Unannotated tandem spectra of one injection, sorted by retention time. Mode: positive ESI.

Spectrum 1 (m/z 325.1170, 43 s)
mass                   RelativeIntensity %
127.0435               5.0
167.0210               7.2
174.0181               5.2
174.0530               100.0
175.0570               17.5
184.0105               6.1
192.0650               14.5
196.0417               6.3
207.9541               5.4
231.0213               5.4
232.0643               6.8
239.0246               5.0
279.1041               4.7
280.2766               6.6
291.0260               6.1
296.9565               5.2
299.9993               7.3
307.0778               6.4

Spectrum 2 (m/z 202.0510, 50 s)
mass                   RelativeIntensity %
115.9758               7.8
119.9739               23.3
122.0929               100.0
123.0953               27.6
137.9828               18.0
140.1040               26.3
141.1085               12.9
154.9331               7.2
156.1012               5.4
156.9763               5.4
157.0993               6.4
158.9654               5.4
175.9936               7.0
176.9699               8.0
178.1118               7.2
185.1187               5.9
197.0815               7.8
202.0484               57.9

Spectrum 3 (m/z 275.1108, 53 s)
mass                   RelativeIntensity %
109.0994               2.1
117.0759               2.1
134.9441               2.1
152.0878               1.8
161.0211               1.9
170.0126               2.1
171.9657               2.5
174.9905               2.4
210.9472               2.2
214.1102               1.9
218.0212               2.2
233.1870               2.0
234.0150               2.2
253.0621               4.4
256.9046               1.9
258.0054               2.3
272.0475               16.1
275.1096               100.0

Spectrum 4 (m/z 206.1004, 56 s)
mass                   RelativeIntensity %
118.0657               7.5
119.0592               2.7
132.0834               3.7
138.9970               2.5
142.0653               1.9
143.0735               6.8
144.0804               8.2
146.0621               30.8
148.0630               2.5
159.0928               11.5
160.0598               2.0
162.9922               3.1
163.0451               3.0
183.0121               1.9
188.0305               3.0
188.0717               100.0
189.0698               4.4
202.9998               2.1

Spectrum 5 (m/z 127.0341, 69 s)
mass                   RelativeIntensity %
81.0686                5.0
84.9582                58.7
85.9608                5.0
90.9443                6.3
102.9702               15.1
105.0217               9.1
120.9806               19.8
127.0380               100.0

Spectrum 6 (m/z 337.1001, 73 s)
mass                   RelativeIntensity %
97.0931                66.7
131.0531               61.9
165.0033               54.8
174.0471               59.5
187.0975               61.9
219.0198               81.0
235.1100               57.2
236.9095               71.5
245.0364               57.2
252.9930               78.6
276.9508               69.1
291.0689               100.0
306.0823               83.4
307.8905               66.7
314.2046               85.8
321.9889               66.7
333.0010               57.2
335.0938               57.2

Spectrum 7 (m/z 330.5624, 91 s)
mass                   RelativeIntensity %
149.0641               14.7
162.0555               100.0
163.0627               9.3
190.0490               16.1
207.0175               8.9
208.0605               11.7
220.0221               12.6
236.0376               11.5
238.0134               9.1
239.0341               8.6
254.0339               12.9
256.0542               13.3
264.0193               12.6
282.0290               75.7
283.0303               21.7
284.0286               8.6
300.0389               21.3
315.0006               8.9

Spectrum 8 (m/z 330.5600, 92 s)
mass                   RelativeIntensity %
162.0558               100.0
163.0590               8.9
174.0132               6.3
190.0139               8.9
190.0502               12.0
192.0342               14.0
208.0625               31.1
220.0322               21.9
229.1545               8.3
236.0218               9.8
238.0398               9.1
246.0035               6.1
254.0333               18.3
256.0124               9.1
256.0510               12.2
264.0064               8.9
282.0310               80.1
300.0448               16.3

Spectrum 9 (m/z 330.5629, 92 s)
mass                   RelativeIntensity %
162.0121               4.8
162.0550               100.0
163.0578               10.2
184.0095               6.2
190.0492               20.1
202.0194               12.9
208.0557               12.1
210.0416               14.2
218.0036               6.8
228.0553               5.1
238.0409               17.2
246.0127               5.1
257.0538               5.0
264.0154               16.9
282.0304               61.1
297.0172               6.3
300.0131               6.0
300.0413               9.0

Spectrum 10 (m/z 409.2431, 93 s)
mass                   RelativeIntensity %
126.0554               44.2
162.0523               15.2
167.1199               16.8
171.0773               9.0
172.0101               11.0
195.1199               21.0
196.1253               11.6
214.1345               9.0
215.1384               46.5
228.0643               10.0
236.0373               10.0
238.0390               19.0
245.9870               12.6
275.0191               9.4
282.0285               19.4
312.1907               32.3
401.2100               13.9
409.2404               100.0

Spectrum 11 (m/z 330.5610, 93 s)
mass                   RelativeIntensity %
134.0657               6.4
149.0602               14.2
162.0074               5.7
162.0551               100.0
163.0586               12.6
174.0241               5.8
190.0478               20.3
192.0294               11.3
208.0284               8.1
208.0584               7.1
209.0671               7.3
220.0277               21.2
236.0253               13.3
238.0385               18.2
256.0496               17.0
264.0185               6.4
282.0300               61.2
300.0371               14.5

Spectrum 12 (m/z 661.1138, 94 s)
mass                   RelativeIntensity %
192.0305               5.3
208.0616               17.9
238.0407               12.2
246.0054               15.3
256.0515               7.5
264.0198               24.1
273.0199               13.3
282.0282               51.0
300.0424               17.9
439.0696               5.5
453.0599               100.0
453.9956               7.6
454.0649               30.3
455.0716               12.3
471.0725               53.3
472.0746               8.9
473.0783               6.8
509.0115               7.1

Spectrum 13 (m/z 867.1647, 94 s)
mass                   RelativeIntensity %
231.0444               4.6
238.0423               4.9
256.0469               4.6
264.0170               12.1
282.0271               28.0
300.0427               4.7
453.0614               100.0
454.0635               20.7
455.0692               6.0
471.0695               44.7
472.0848               8.7
660.1145               27.3
661.1186               14.7
662.1017               4.1
663.1349               5.3
698.0748               3.8
731.3857               4.0
737.1025               3.7

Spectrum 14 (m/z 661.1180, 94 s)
mass                   RelativeIntensity %
162.0552               18.6
202.0190               6.7
208.0609               17.8
220.0298               6.6
228.0606               6.3
238.0396               7.7
246.0030               7.7
252.0226               6.4
256.0480               6.2
264.0166               29.1
265.0202               10.0
282.0311               49.7
283.0305               7.0
358.9084               8.2
453.0591               100.0
453.1034               5.4
454.0650               16.6
471.0735               35.4

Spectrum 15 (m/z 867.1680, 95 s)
mass                   RelativeIntensity %
162.0534               5.9
174.0248               5.1
238.0392               11.3
246.0073               15.3
256.0503               6.7
264.0178               30.9
282.0300               72.4
283.0415               5.4
300.0372               14.0
453.0595               100.0
454.0605               20.9
471.0682               42.8
509.0018               6.0
519.0021               5.4
575.9948               6.4
660.1136               22.9
661.1104               12.0
663.0965               5.3

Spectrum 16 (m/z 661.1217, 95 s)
mass                   RelativeIntensity %
163.0606               7.3
192.0316               7.3
202.0201               7.6
208.0611               9.7
220.0269               15.6
238.0413               14.6
246.0066               12.0
252.0337               10.3
254.0343               8.9
256.0500               9.6
264.0180               37.3
282.0295               60.0
300.0350               9.6
411.0838               8.2
453.0583               100.0
454.0630               30.4
471.0753               34.2
472.0951               12.5

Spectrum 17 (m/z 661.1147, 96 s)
mass                   RelativeIntensity %
162.0535               18.3
190.0510               20.9
202.0158               14.6
208.0566               18.0
210.0444               8.7
220.0300               10.7
246.0055               23.0
264.0217               38.7
282.0295               80.9
300.0447               14.1
445.9869               7.2
453.0630               100.0
454.0686               45.2
471.0684               90.7
472.0706               15.2
478.0277               9.8
480.0172               11.1
578.4523               9.1

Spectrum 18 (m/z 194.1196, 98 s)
mass                   RelativeIntensity %
112.0722               8.4
132.0452               9.1
135.0441               17.4
151.0274               10.7
152.0569               7.0
161.0084               11.1
162.1340               10.4
177.0298               7.0
188.9741               11.1
194.1167               100.0

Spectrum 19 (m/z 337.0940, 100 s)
mass                   RelativeIntensity %
110.0670               30.7
120.0842               28.4
121.9898               22.7
187.9313               22.7
192.0692               30.7
210.0457               23.9
238.0156               38.6
257.0814               29.5
275.0417               25.0
282.0292               69.3
282.2734               23.9
292.1997               40.9
293.0699               27.3
294.9779               23.9
301.1672               23.9
316.8307               26.1
335.0653               100.0
335.2238               28.4

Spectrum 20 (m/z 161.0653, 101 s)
mass                   RelativeIntensity %
116.0439               5.0
116.0729               5.0
119.0000               5.0
132.9744               7.4
134.0578               4.8
139.0564               14.8
140.0526               4.1
148.0561               12.4
161.0653               100.0

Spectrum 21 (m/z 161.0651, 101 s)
mass                   RelativeIntensity %
84.9579                3.0
100.9881               7.9
101.9441               2.7
104.0295               2.4
115.9812               2.9
117.0387               4.8
119.0031               3.4
122.0388               3.7
126.0481               4.3
127.0461               3.8
138.0593               4.9
139.0510               12.6
140.0262               4.9
144.0461               3.7
148.0533               6.9
150.0441               4.6
153.1238               5.0
161.0646               100.0

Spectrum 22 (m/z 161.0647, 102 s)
mass                   RelativeIntensity %
102.9685               1.5
112.0280               2.2
119.0061               2.5
126.0436               11.0
127.0395               2.2
127.9714               2.2
131.9645               1.7
132.1176               1.8
133.0156               2.7
139.0515               20.6
139.9833               2.3
142.0263               2.2
145.0174               1.5
146.8851               1.8
148.0547               3.6
155.0041               2.0
158.0345               1.6
161.0649               100.0

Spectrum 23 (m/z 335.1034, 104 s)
mass                   RelativeIntensity %
126.9956               4.1
145.0226               6.8
155.0800               6.2
156.0481               4.7
161.0698               4.7
177.0431               10.6
186.1733               4.6
207.0529               12.6
221.0623               7.9
235.0488               4.9
241.1120               6.5
251.0173               4.6
251.0802               28.9
259.1118               4.6
277.0897               4.6
292.9350               5.1
331.2202               5.1
335.1033               100.0

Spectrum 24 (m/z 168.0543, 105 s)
mass                   RelativeIntensity %
84.9580                22.1
89.0565                2.5
100.9964               2.4
102.9675               6.6
116.9664               4.0
117.0425               4.7
125.9936               4.3
126.0415               6.9
126.0956               2.4
128.9632               2.8
139.0507               19.7
141.9948               3.0
143.9947               2.5
145.0133               2.6
145.0442               3.5
146.0442               2.9
148.0578               10.4
168.0555               100.0

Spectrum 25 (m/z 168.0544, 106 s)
mass                   RelativeIntensity %
84.9583                12.6
100.9927               1.7
102.9681               5.6
116.9633               1.5
120.0269               1.7
125.9853               4.1
126.0459               4.5
127.0105               1.7
135.0486               2.1
137.0409               2.3
139.0515               10.2
143.9978               2.6
146.0401               2.8
148.0576               7.7
155.0476               3.8
158.1928               2.3
162.0148               2.3
168.0548               100.0

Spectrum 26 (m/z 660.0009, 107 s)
mass                   RelativeIntensity %
155.0853               18.3
292.1593               10.0
310.1788               15.8
315.8183               7.5
322.0797               8.0
349.1840               16.6
407.2272               13.0
407.9418               8.9
444.0441               9.4
446.2387               9.1
504.2805               47.9
505.2894               13.9
506.2813               8.0
512.9995               8.9
514.9254               8.9
537.1107               10.2
551.4813               8.6
658.3583               100.0

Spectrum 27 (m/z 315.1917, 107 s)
mass                   RelativeIntensity %
87.0420                13.3
89.0573                29.5
103.0387               53.5
116.0733               17.4
131.0693               19.1
133.0865               24.5
147.0642               13.8
149.0605               23.6
150.0592               9.4
175.0940               8.4
177.1095               21.8
191.0908               17.4
251.1495               34.7
252.1533               8.9
269.1617               8.6
297.1171               11.5
297.1561               100.0
298.1591               28.7

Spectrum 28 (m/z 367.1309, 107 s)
mass                   RelativeIntensity %
145.0190               3.9
163.0252               17.8
189.0451               8.7
204.0174               5.7
207.0509               21.4
233.0671               7.4
241.0012               3.9
251.0797               12.6
277.0970               20.9
278.0967               3.9
285.9835               4.0
303.1780               4.0
321.1203               100.0
322.1221               17.5
339.2220               4.2
353.6659               4.9
365.1321               12.0
365.1896               4.9

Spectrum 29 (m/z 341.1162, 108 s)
mass                   RelativeIntensity %
164.0792               100.0
168.9937               44.4
177.1070               40.8
209.0900               53.7
214.9014               42.6
216.0136               61.1
222.9438               38.9
227.9666               50.0
235.0935               61.1
251.0252               50.0
253.1023               63.0
271.9084               48.2
281.1332               38.9
288.8710               44.4
297.1821               83.3
301.3327               57.4
312.1982               42.6
321.1158               61.1

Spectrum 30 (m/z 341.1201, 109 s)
mass                   RelativeIntensity %
105.0320               11.3
163.0765               9.0
191.0975               9.5
201.8748               6.4
247.0459               7.2
271.1125               6.4
286.9772               5.7
292.8694               6.2
297.1533               6.2
301.1217               10.3
304.3739               11.8
307.8864               5.9
309.8142               8.5
313.0311               6.4
321.1178               16.2
325.0744               5.9
331.2226               10.0
341.1176               100.0

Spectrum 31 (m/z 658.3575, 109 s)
mass                   RelativeIntensity %
126.0570               11.6
155.0828               10.3
190.9599               8.3
213.1236               10.7
252.1343               12.7
254.1307               8.7
310.1697               10.9
316.9377               7.2
318.3847               8.1
341.1180               10.5
345.0168               7.2
349.1744               8.5
407.2258               21.0
439.9712               7.6
503.0482               7.9
504.2825               36.7
505.2731               10.3
658.3496               100.0

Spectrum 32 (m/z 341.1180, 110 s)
mass                   RelativeIntensity %
83.1184                7.4
97.0634                5.6
213.1174               5.2
219.0169               5.4
219.9453               5.9
222.9921               4.4
261.9705               5.2
263.0792               5.6
277.0888               4.3
281.0878               5.2
293.9081               4.4
297.0396               5.2
297.1529               11.5
311.1884               7.8
317.0235               5.6
317.8782               4.3
323.1464               4.4
341.1190               100.0

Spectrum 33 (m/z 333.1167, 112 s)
mass                   RelativeIntensity %
94.0717                4.1
120.0793               4.1
149.0644               8.1
151.0979               5.0
210.9212               4.1
217.1087               4.2
239.2307               3.9
254.0368               4.8
256.9990               3.6
261.0598               3.8
269.7009               4.1
275.1060               14.6
307.1452               4.5
312.0971               5.4
322.1439               4.7
324.0915               4.2
331.0198               3.8
333.1173               100.0

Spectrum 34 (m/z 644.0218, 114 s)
mass                   RelativeIntensity %
273.0034               35.7
277.1053               38.6
287.0376               37.1
330.9548               48.6
345.1866               38.6
363.0036               40.0
374.0139               44.3
383.0063               38.6
394.8796               61.4
412.4946               41.4
465.4387               42.8
479.6844               40.0
522.1196               51.4
547.9141               41.4
567.0085               51.4
568.7976               37.1
622.0294               40.0
641.0060               100.0

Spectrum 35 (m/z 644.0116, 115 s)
mass                   RelativeIntensity %
149.0597               4.9
229.1196               4.2
331.1988               5.2
361.0425               4.8
396.9484               4.6
399.0943               4.2
424.0062               4.3
488.9804               5.8
499.7411               4.6
503.4310               7.2
522.9400               4.2
571.3137               4.2
576.4878               4.6
600.6419               4.8
602.5993               4.5
617.7853               5.4
640.9946               11.7
644.0131               100.0

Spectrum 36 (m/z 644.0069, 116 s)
mass                   RelativeIntensity %
118.0849               3.9
246.9439               3.7
268.1473               3.6
291.0963               3.1
318.9701               3.1
363.9610               4.1
366.1401               3.0
384.0441               3.0
413.3250               3.0
438.1989               4.2
441.5273               4.9
444.8469               2.9
477.9950               3.0
484.8152               3.3
602.0199               8.6
622.0395               3.3
641.0009               12.9
644.0085               100.0

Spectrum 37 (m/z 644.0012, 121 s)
mass                   RelativeIntensity %
213.1200               20.7
255.8827               20.7
262.0634               27.6
283.0335               23.3
326.9361               22.4
337.1175               28.4
393.9472               25.9
431.3621               24.1
439.0251               20.7
449.1336               21.6
466.0198               25.0
470.1854               23.3
480.6908               24.1
520.1063               27.6
550.8325               25.9
560.4305               25.9
602.0533               27.6
641.0013               100.0

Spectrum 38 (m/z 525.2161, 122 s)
mass                   RelativeIntensity %
127.0418               5.7
239.0143               6.7
284.1282               6.7
290.8576               5.9
311.0374               7.4
349.1506               6.7
349.1831               61.5
393.3361               7.4
410.1438               6.4
422.9817               6.4
442.8813               6.7
458.0711               6.4
460.8364               6.2
466.9610               6.2
488.4586               8.6
519.2717               5.9
523.2233               6.2
525.2150               100.0

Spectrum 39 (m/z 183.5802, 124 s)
mass                   RelativeIntensity %
97.9681                10.2
105.9325               6.5
115.9797               9.4
123.9745               9.4
126.0432               11.6
139.0539               23.0
141.9589               7.9
145.0242               10.8
146.0218               7.3
148.0612               5.5
155.9792               5.7
156.9739               6.3
159.9687               18.5
161.0642               100.0
162.0683               18.3
163.0267               23.4
179.9562               5.7
181.0374               21.4

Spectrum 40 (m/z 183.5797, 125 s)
mass                   RelativeIntensity %
97.9681                5.0
113.9641               4.1
126.0439               8.7
129.9960               2.5
133.0265               2.3
135.0534               2.5
137.0122               4.1
139.0526               21.3
141.9617               5.0
145.0166               4.6
145.8171               2.3
148.0574               20.3
153.0762               2.3
159.9668               2.7
161.0658               100.0
162.0069               2.1
163.0273               10.4
181.0396               5.3

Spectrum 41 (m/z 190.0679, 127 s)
mass                   RelativeIntensity %
126.0427               8.2
128.0458               2.8
130.0459               2.1
132.0465               2.5
133.0158               2.2
135.0495               1.9
139.0524               11.5
145.0141               1.9
146.0599               18.0
147.0402               2.8
148.0572               9.9
161.0637               42.6
163.0281               3.2
163.0695               1.5
168.0541               7.2
174.0567               2.9
181.0431               1.5
190.0671               100.0

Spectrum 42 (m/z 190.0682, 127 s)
mass                   RelativeIntensity %
77.0287                2.0
118.0664               1.7
126.0435               11.0
128.0485               12.6
132.0442               5.1
139.0504               9.6
146.0593               65.9
148.0582               6.0
152.0593               2.0
159.0441               1.7
161.0650               48.9
161.1040               1.8
163.0341               2.1
166.9792               2.5
168.0529               3.3
174.0562               11.0
177.0461               1.8
190.0682               100.0

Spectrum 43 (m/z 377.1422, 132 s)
mass                   RelativeIntensity %
87.0458                2.1
147.0752               1.6
168.0506               2.4
179.1082               1.6
231.1033               1.9
237.0217               2.7
243.0889               1.9
251.9803               1.8
261.1305               2.4
308.0040               1.7
312.0269               1.7
319.1361               10.7
320.1307               1.6
321.1400               2.3
353.1683               2.5
363.7218               1.8
367.2296               1.7
377.1437               100.0

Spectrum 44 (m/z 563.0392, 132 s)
mass                   RelativeIntensity %
89.0581                7.0
133.0837               6.1
156.0120               4.8
210.0197               4.0
214.1186               4.4
219.9534               4.8
271.0251               4.7
293.0134               100.0
294.0153               10.8
295.0022               7.9
338.1882               3.9
371.2271               13.0
378.1949               4.5
427.7160               4.3
483.0974               5.7
515.2473               4.5
518.9404               4.3
560.9331               4.8

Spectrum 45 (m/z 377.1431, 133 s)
mass                   RelativeIntensity %
133.1000               1.9
144.0624               1.7
167.0246               1.7
201.1216               2.1
225.1114               1.6
258.0725               2.3
274.0977               2.3
275.1726               2.1
278.0840               2.5
301.1224               2.2
319.0936               1.9
319.1380               16.8
330.1282               2.1
344.9977               3.2
351.0817               1.7
356.1111               2.1
372.8236               2.1
377.1412               100.0

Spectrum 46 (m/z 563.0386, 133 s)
mass                   RelativeIntensity %
156.0169               6.0
207.1188               3.8
213.1295               4.0
271.0211               6.2
293.0143               100.0
294.0178               20.2
295.0121               9.4
311.0256               7.4
385.2064               11.2
410.0470               4.0
433.1048               3.1
444.9680               3.2
446.0196               3.1
473.0666               3.4
510.9805               3.9
545.5947               4.9
557.2986               3.2
561.2948               5.3

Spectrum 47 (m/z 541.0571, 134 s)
mass                   RelativeIntensity %
115.0159               5.3
156.0122               44.6
157.0150               5.3
158.0051               6.3
232.0389               7.0
248.0913               5.1
266.0454               7.8
271.0304               100.0
272.0332               23.0
273.0255               7.4
283.2698               6.1
367.0008               5.7
383.0298               5.7
425.0758               5.7
440.4925               7.4
455.9576               6.3
462.0045               6.6
539.1675               8.0

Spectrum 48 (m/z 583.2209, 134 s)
mass                   RelativeIntensity %
271.0277               7.9
302.0887               5.9
339.1258               7.4
349.1854               32.0
394.0366               6.4
397.0721               5.9
407.1909               100.0
408.1788               8.1
445.0156               9.6
455.7145               9.1
463.7351               6.2
483.5801               6.2
489.7090               7.1
502.9736               7.6
532.0607               6.4
557.9451               9.1
558.0220               9.6
583.2195               78.6

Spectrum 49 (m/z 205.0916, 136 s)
mass                   RelativeIntensity %
117.0395               1.3
128.0389               0.8
139.0537               4.0
148.0566               2.8
159.0339               0.7
161.0657               13.2
163.0272               3.6
163.9350               0.7
174.0710               0.9
178.9766               0.7
181.0397               2.8
183.0779               10.1
184.0796               1.4
189.0445               0.7
190.0473               0.8
190.0657               0.7
196.0802               0.7
205.0915               100.0

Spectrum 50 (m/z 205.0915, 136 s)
mass                   RelativeIntensity %
117.0385               0.6
126.0414               1.9
135.0500               0.5
139.0519               3.2
145.0174               1.6
148.0572               2.0
161.0648               10.6
163.0280               2.5
181.0393               2.0
183.0786               12.2
189.0435               1.6
205.0912               100.0

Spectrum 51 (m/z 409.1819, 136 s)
mass                   RelativeIntensity %
101.0615               0.9
149.0170               1.1
181.0389               1.3
182.9351               0.9
203.0972               0.9
207.0520               1.4
233.0691               1.1
251.0770               2.4
277.0870               1.2
292.1407               1.1
332.3183               1.0
333.9522               0.8
349.1828               7.2
350.1915               1.3
365.1363               1.5
406.9961               1.1
407.1903               55.9
409.1829               100.0

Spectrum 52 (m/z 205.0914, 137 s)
mass                   RelativeIntensity %
126.0438               1.1
139.0508               2.3
145.0154               1.4
148.0571               1.4
161.0645               11.6
163.0278               3.0
181.0387               1.4
183.0786               11.0
184.0802               0.6
185.0760               1.1
189.0405               1.2
205.0916               100.0

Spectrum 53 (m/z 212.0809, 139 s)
mass                   RelativeIntensity %
84.9589                2.0
120.0296               1.4
121.1010               1.6
126.0452               9.1
133.1024               2.0
135.0501               2.5
139.0525               6.6
148.0596               9.5
152.0575               2.0
155.0547               2.0
161.0647               33.3
162.0053               1.7
174.0678               4.5
177.0403               1.9
181.0314               1.8
183.0785               25.5
207.0556               2.4
212.0811               100.0

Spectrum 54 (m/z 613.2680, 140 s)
mass                   RelativeIntensity %
118.0837               1.9
437.2357               100.0
438.2395               20.6
439.2435               2.7
440.2445               1.3
613.2671               68.5

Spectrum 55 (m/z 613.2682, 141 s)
mass                   RelativeIntensity %
118.0885               1.5
246.0391               1.7
375.4227               1.3
437.1561               1.3
437.2353               100.0
438.2408               16.3
439.2380               4.4
440.2363               1.3
483.0580               1.1
522.3110               1.0
544.1465               1.1
610.3221               2.0
613.2677               53.9

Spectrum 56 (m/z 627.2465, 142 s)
mass                   RelativeIntensity %
217.0386               4.1
245.8420               3.7
247.9366               5.3
331.9525               5.1
333.9555               4.2
393.2124               20.0
394.2099               5.3
395.9663               3.9
403.9367               3.5
451.2163               100.0
452.1643               3.9
452.2207               24.1
453.2241               5.2
560.0218               6.6
623.9825               8.5
624.0345               35.7
625.0371               11.0
627.2462               67.4

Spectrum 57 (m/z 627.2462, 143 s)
mass                   RelativeIntensity %
241.0411               7.2
248.9195               2.7
266.9500               3.6
373.6802               2.8
393.2104               17.1
394.2147               3.0
415.0423               2.7
451.1519               4.0
451.2169               100.0
452.2143               27.3
453.2259               5.3
542.0056               3.3
560.0306               3.0
623.0314               4.9
623.0631               3.0
624.0312               31.2
625.0332               8.0
627.2482               76.2

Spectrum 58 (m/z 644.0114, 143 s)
mass                   RelativeIntensity %
151.1597               9.2
171.0288               8.5
233.0556               7.7
242.9663               7.2
312.7887               8.7
327.0312               7.9
337.1001               6.9
338.0148               7.9
345.0036               6.9
404.4236               8.2
425.6535               7.2
467.0454               7.4
467.1832               24.6
481.1739               8.5
495.2948               7.7
510.6771               7.9
539.6281               8.5
644.0061               100.0

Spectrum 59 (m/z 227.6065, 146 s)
mass                   RelativeIntensity %
124.9914               4.8
126.0429               12.1
139.0526               16.2
145.0146               13.3
148.0570               8.9
161.0654               64.0
163.0274               24.1
173.0210               5.3
174.0717               10.2
181.0418               12.4
183.0396               4.6
183.0757               48.3
189.0427               14.2
205.0922               100.0
206.0949               7.5
207.0539               45.1
225.0629               9.8

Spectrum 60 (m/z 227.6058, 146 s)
mass                   RelativeIntensity %
89.0584                5.6
98.0083                4.3
108.0310               3.8
133.0908               3.6
139.0515               8.2
148.0532               5.0
152.0596               7.2
161.0659               32.7
163.0276               10.6
164.8856               3.8
174.0703               7.8
182.9163               5.3
183.0776               29.6
189.0440               8.2
205.0912               100.0
207.0528               41.3
213.0761               5.0
225.0644               4.4

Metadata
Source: Homo sapiens
MS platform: impact
Method: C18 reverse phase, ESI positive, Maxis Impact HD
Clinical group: healthy
Time: day 18
Material: feces
Extract: ethanol-water (9:1)
Data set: Malawi Legume Study
